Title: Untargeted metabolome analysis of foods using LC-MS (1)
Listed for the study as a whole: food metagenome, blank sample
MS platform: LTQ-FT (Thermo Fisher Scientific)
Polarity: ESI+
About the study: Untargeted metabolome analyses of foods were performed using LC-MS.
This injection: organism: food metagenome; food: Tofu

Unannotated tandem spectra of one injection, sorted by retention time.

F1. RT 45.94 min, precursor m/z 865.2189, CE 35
m/z       Int.
===================
835.071   100.0
815.990   95.1
749.004   64.6
787.151   61.2
856.598   44.2
831.164   44.1
728.296   41.0
753.052   37.8
684.951   31.9
736.898   31.9
763.643   29.5
582.183   26.9
667.115   25.2
429.468   23.1
286.009   22.1
342.659   21.0
715.500   20.8
843.104   19.1

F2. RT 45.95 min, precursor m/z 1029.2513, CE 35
m/z       Int.
===================
969.728   100.0
984.763   87.5
1013.856  71.3
1007.376  64.8
618.432   63.1
956.547   57.0
860.254   39.9
675.721   36.6
845.033   28.6
882.251   24.5
693.604   23.4
958.273   22.9
562.439   22.1
647.553   18.0
760.685   17.4
732.723   16.9
897.239   16.8
307.252   16.5

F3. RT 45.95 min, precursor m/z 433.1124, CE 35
m/z       Int.
===================
273.086   100.0
272.166   77.7
271.091   69.8

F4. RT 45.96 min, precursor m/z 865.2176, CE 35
m/z       Int.
===================
788.951   100.0
844.617   87.8
842.987   66.4
832.488   63.2
789.991   54.9
847.634   50.0
750.237   44.6
487.366   43.5
507.160   23.4
702.065   23.0
330.944   18.8
825.703   18.3
764.671   17.3
601.134   16.4
791.436   14.9
542.989   12.5
846.400   8.6
588.378   5.5

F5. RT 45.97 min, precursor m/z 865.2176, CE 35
m/z       Int.
===================
763.835   100.0
485.225   55.6
677.879   38.0
671.191   32.4
734.633   31.2
768.330   29.5
725.511   24.4
695.945   20.7
785.311   20.6
829.950   20.4
472.430   18.9
736.247   18.9
654.671   15.7
513.215   14.6
806.440   13.4
847.645   13.2
558.013   11.0
829.122   10.3

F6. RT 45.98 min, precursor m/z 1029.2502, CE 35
m/z       Int.
===================
1014.037  100.0
1003.129  90.9
890.556   73.8
869.848   37.8
853.346   21.5
472.065   21.0
648.664   20.5
1002.499  17.8
716.585   13.8
445.474   11.7
1007.054  11.6
441.263   10.5
686.299   9.6
897.587   8.7
928.057   6.6
543.332   6.0
739.400   4.4

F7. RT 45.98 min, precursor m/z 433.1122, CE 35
m/z       Int.
===================
273.159   100.0
272.153   83.3
271.081   64.7

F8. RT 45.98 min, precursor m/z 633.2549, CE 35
m/z       Int.
===================
615.265   100.0

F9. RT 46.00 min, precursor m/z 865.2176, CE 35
m/z       Int.
===================
837.347   100.0
763.403   95.6
733.555   39.2
601.619   34.4
485.930   30.4
812.294   29.9
735.858   29.2
678.299   28.7
795.619   28.5
848.302   24.8
846.613   23.4
703.794   20.9
847.423   20.1
764.078   19.9
744.061   19.8
346.017   18.7
605.479   16.3
557.174   15.4

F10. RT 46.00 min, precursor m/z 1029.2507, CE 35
m/z       Int.
===================
739.394   100.0
932.490   89.6
963.005   65.9
624.479   22.3
1010.524  17.0
871.050   10.9

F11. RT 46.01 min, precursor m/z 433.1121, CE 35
m/z       Int.
===================
273.101   100.0
271.141   68.6
272.107   59.7

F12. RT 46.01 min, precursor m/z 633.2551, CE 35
m/z       Int.
===================
615.321   100.0

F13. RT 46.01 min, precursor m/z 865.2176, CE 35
m/z       Int.
===================
837.372   100.0
841.315   95.1
486.534   74.3
838.250   59.5
807.254   57.6
773.780   50.1
804.785   46.1
800.706   45.4
670.652   42.0
791.816   28.7
756.053   27.1
695.066   25.8
647.364   19.9
605.582   19.3
831.458   19.1
779.063   18.8
400.347   18.5
539.263   16.8

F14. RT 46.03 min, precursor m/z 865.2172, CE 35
m/z       Int.
===================
806.538   100.0
818.418   85.1
618.240   80.6
533.254   59.0
769.216   51.4
763.748   48.8
835.185   44.6
614.778   40.6
729.553   38.1
793.485   36.0
671.325   33.7
826.320   33.2
773.877   32.6
844.406   31.7
486.303   31.4
832.767   31.2
759.923   29.2
616.499   28.2

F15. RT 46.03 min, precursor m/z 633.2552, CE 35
m/z       Int.
===================
615.273   100.0

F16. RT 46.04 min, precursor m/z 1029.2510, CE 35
m/z       Int.
===================
983.456   100.0
1019.557  55.2
795.529   36.9
485.408   31.0
969.722   23.3
1010.768  18.9
748.716   16.7
433.930   13.6
903.678   13.0
424.197   12.7
1012.536  10.9

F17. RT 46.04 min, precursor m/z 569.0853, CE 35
m/z       Int.
===================
550.380   100.0
528.049   85.8
551.377   37.5
487.167   30.4
514.288   19.1
371.242   14.0
265.109   10.1
527.330   9.9
548.952   8.8
407.463   7.9
266.298   7.6
448.651   7.1
247.899   6.0
552.303   6.0
441.281   5.6
463.351   4.9
205.992   4.0
399.280   3.9

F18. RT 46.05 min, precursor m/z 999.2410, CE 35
m/z       Int.
===================
961.583   100.0
978.721   68.8
955.013   40.2
949.090   34.9
974.050   24.0
952.140   22.4
879.404   19.5
651.531   19.1
464.343   17.3
616.366   11.5
497.750   11.1
930.864   10.6
525.376   8.7
980.057   7.8
987.141   7.5
937.924   7.4
618.210   6.5
819.295   5.7

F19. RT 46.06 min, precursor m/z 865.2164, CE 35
m/z       Int.
===================
835.208   100.0
837.466   36.0
573.474   22.5
447.330   18.6
646.322   14.6
445.238   9.6
348.801   9.2
471.364   5.4

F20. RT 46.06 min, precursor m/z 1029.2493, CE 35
m/z       Int.
===================
958.060   100.0
653.236   61.3
1017.868  46.7
1003.772  26.3
428.207   19.9
888.220   19.1
687.649   13.6

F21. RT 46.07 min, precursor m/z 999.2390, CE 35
m/z       Int.
===================
952.327   100.0
947.881   57.6
970.228   55.7
969.208   44.8
982.520   39.8
920.124   36.2
908.079   33.0
832.561   31.7
690.970   31.7
980.487   25.3
986.302   23.6
902.461   19.4
967.176   17.4
978.413   16.1
976.516   15.6
962.088   15.1
975.469   15.0
836.792   14.6

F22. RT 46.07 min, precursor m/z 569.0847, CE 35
m/z       Int.
===================
550.445   100.0
528.147   76.5
551.457   50.8
543.527   16.8
532.514   13.8
527.525   11.8
218.236   9.1
487.387   8.7
220.955   8.1
454.103   7.6
428.119   6.7
264.862   6.7
318.324   6.5
248.879   6.2
371.356   5.7
506.027   5.6
533.348   5.4
481.363   5.2

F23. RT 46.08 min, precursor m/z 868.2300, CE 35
m/z       Int.
===================
848.306   100.0
791.506   48.2
758.390   38.2
817.780   37.3
776.550   35.4
794.465   32.9
824.091   21.5
712.485   15.7
534.624   13.4
738.414   11.0
431.068   9.5
452.458   7.7
249.809   4.8

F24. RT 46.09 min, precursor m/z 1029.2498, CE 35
m/z       Int.
===================
410.753   100.0
546.670   71.9
493.496   68.4
592.195   54.4
943.802   50.2
1011.807  48.6
887.952   47.2
670.283   46.1
967.171   44.8
881.672   39.5
1014.720  34.5
427.287   31.7
767.704   29.5
1010.850  29.1
868.283   24.5
571.380   23.6
775.309   20.9
1004.810  20.1

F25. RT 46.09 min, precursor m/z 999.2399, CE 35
m/z       Int.
===================
952.074   100.0
974.429   58.1
963.396   54.2
978.416   53.3
902.639   43.7
965.877   38.7
916.711   35.0
882.858   31.4
931.807   30.0
891.037   24.3
858.744   22.4
639.177   20.4
969.533   19.7
966.708   17.8
981.741   14.3
542.136   13.8
752.627   12.5
669.713   12.4

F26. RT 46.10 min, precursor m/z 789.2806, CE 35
m/z       Int.
===================
433.138   100.0
663.261   61.8
338.888   31.2
771.187   29.0
609.381   23.6
645.442   15.8
307.356   13.4
386.919   11.7
447.392   11.6
743.337   10.8
288.905   10.5
627.091   9.1
320.883   8.5
303.225   6.0
458.038   5.4
530.892   4.2
772.108   3.9
385.423   3.3

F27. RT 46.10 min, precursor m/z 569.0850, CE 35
m/z       Int.
===================
550.449   100.0
528.068   90.4
551.475   33.9
559.323   14.5
546.037   11.8
523.437   10.7
509.173   10.0
514.479   9.9
394.407   9.6
533.335   8.8
532.482   8.7
264.901   8.5
456.656   8.2
525.270   8.2
388.714   7.7
537.282   7.3
404.176   6.6
343.967   6.3

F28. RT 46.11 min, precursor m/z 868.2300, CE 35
m/z       Int.
===================
774.879   100.0
413.102   89.1
772.138   58.4
419.138   38.9
833.645   36.2
785.432   31.2
705.463   30.7
436.914   29.4
824.173   23.8
832.481   22.6
456.241   20.1
488.114   20.1
590.681   19.7
850.857   19.4
637.598   17.4
569.462   16.3
690.484   15.5
805.600   14.9

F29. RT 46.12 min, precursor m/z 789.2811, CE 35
m/z       Int.
===================
663.342   100.0
433.186   73.2
766.792   43.0
748.376   25.6
745.523   22.3
402.864   22.3
627.511   22.2
730.218   22.0
654.136   21.8
596.092   18.0
560.515   15.7
609.127   15.0
757.305   14.7
520.450   12.5
405.922   12.4
641.266   12.3
503.302   10.6
306.883   10.2

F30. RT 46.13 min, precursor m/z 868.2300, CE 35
m/z       Int.
===================
855.286   100.0
805.532   78.2
777.084   67.3
740.149   39.4
850.770   36.0
606.760   35.3
754.527   28.3
849.636   21.6
786.482   13.1
706.613   12.0
657.364   11.0
686.488   11.0
